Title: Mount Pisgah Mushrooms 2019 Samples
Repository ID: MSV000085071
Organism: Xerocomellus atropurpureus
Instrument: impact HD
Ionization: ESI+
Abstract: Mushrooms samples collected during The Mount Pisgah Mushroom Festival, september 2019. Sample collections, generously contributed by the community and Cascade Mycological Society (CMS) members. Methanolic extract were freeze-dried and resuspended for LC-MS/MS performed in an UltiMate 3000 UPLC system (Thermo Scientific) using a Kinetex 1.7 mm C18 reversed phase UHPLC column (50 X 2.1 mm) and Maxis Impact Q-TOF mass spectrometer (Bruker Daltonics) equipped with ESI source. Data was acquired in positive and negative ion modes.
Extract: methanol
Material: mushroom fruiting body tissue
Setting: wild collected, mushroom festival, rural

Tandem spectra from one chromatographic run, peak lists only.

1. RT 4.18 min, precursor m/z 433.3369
|Mass|Int.|
|-----|-----|
|105.0451|4|
|144.0594|2|
|228.1791|6|
|229.1842|2|
|262.1681|3|
|317.2542|2|
|345.2453|18|
|346.2455|5|
|363.2568|9|
|364.2649|2|
|416.3036|2|
|417.3067|1|
|431.3184|3|
|433.3363|100|

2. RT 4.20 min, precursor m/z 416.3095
|Mass|Int.|
|-----|-----|
|103.0292|1|
|105.0446|53|
|106.0481|6|
|148.0543|1|
|216.1564|1|
|218.1742|77|
|219.1784|14|
|244.1540|4|
|254.1974|9|
|255.1993|2|
|262.1665|81|
|263.1704|14|
|264.1737|1|
|416.3092|100|

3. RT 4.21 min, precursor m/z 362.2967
|Mass|Int.|
|-----|-----|
|246.2073|4|
|274.2033|32|
|275.2056|8|
|290.1997|4|
|290.2350|3|
|292.2151|100|
|293.2191|18|
|294.2252|3|
|300.2196|4|
|318.2292|3|
|328.2179|3|
|346.2271|7|
|360.2773|8|
|362.2963|68|

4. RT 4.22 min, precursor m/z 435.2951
|Mass|Int.|
|-----|-----|
|105.0446|11|
|144.0590|100|
|145.0628|14|
|210.1316|6|
|228.1806|63|
|229.1841|7|
|261.2061|7|
|262.1678|4|
|292.2141|55|
|293.2170|11|
|335.2465|6|
|432.2957|5|
|433.2993|5|
|433.3372|8|

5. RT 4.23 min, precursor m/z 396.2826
|Mass|Int.|
|-----|-----|
|79.0259|3|
|103.0288|4|
|105.0445|100|
|106.0481|8|
|274.2030|2|
|292.2150|4|
|394.2705|1|
|396.2823|91|

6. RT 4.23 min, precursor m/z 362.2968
|Mass|Int.|
|-----|-----|
|163.1158|1|
|246.2074|2|
|274.2039|16|
|275.2072|3|
|290.1984|1|
|292.2154|47|
|293.2179|8|
|294.2224|1|
|362.2966|100|

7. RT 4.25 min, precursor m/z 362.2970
|Mass|Int.|
|-----|-----|
|120.0564|1|
|163.1157|1|
|246.2090|2|
|247.2084|1|
|274.2045|20|
|275.2078|4|
|288.2211|4|
|289.2248|1|
|290.1993|1|
|292.2156|54|
|293.2184|10|
|294.2213|1|
|306.2315|4|
|362.2966|100|

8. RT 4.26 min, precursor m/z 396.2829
|Mass|Int.|
|-----|-----|
|77.0108|2|
|79.0259|4|
|100.0860|2|
|103.0304|3|
|105.0444|100|
|106.0478|9|
|142.1369|2|
|144.0589|3|
|188.1243|2|
|282.1917|2|
|292.2140|3|
|394.2753|8|
|394.3217|5|
|396.2830|68|

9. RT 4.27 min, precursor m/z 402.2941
|Mass|Int.|
|-----|-----|
|91.0277|77|
|105.0451|42|
|128.0476|23|
|130.0419|17|
|173.1144|17|
|184.1120|48|
|204.1551|17|
|214.1626|95|
|218.1004|26|
|246.1344|29|
|291.1542|43|
|383.2577|18|
|399.3151|19|
|402.2916|100|

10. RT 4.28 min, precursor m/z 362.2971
|Mass|Int.|
|-----|-----|
|105.0444|7|
|188.1255|4|
|246.2103|3|
|260.2222|5|
|274.2047|13|
|288.2206|29|
|289.2241|7|
|290.2010|4|
|292.2169|28|
|293.2180|8|
|306.2314|33|
|307.2356|6|
|360.2810|9|
|362.2970|100|

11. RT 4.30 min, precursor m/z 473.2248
|Mass|Int.|
|-----|-----|
|105.0428|16|
|144.0599|25|
|147.0943|10|
|194.9839|20|
|335.2558|11|
|375.2439|15|
|455.2110|100|
|456.2151|22|
|457.2179|13|
|470.3049|10|
|470.3550|11|
|471.2470|12|
|471.3101|14|
|471.3554|15|

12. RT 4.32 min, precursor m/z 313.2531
|Mass|Int.|
|-----|-----|
|91.0272|6|
|103.0286|5|
|105.0445|58|
|130.9821|4|
|141.0065|5|
|163.0193|6|
|209.1001|10|
|243.1687|4|
|244.0926|14|
|257.1875|20|
|267.1632|4|
|282.0971|21|
|311.2310|8|
|313.2527|100|
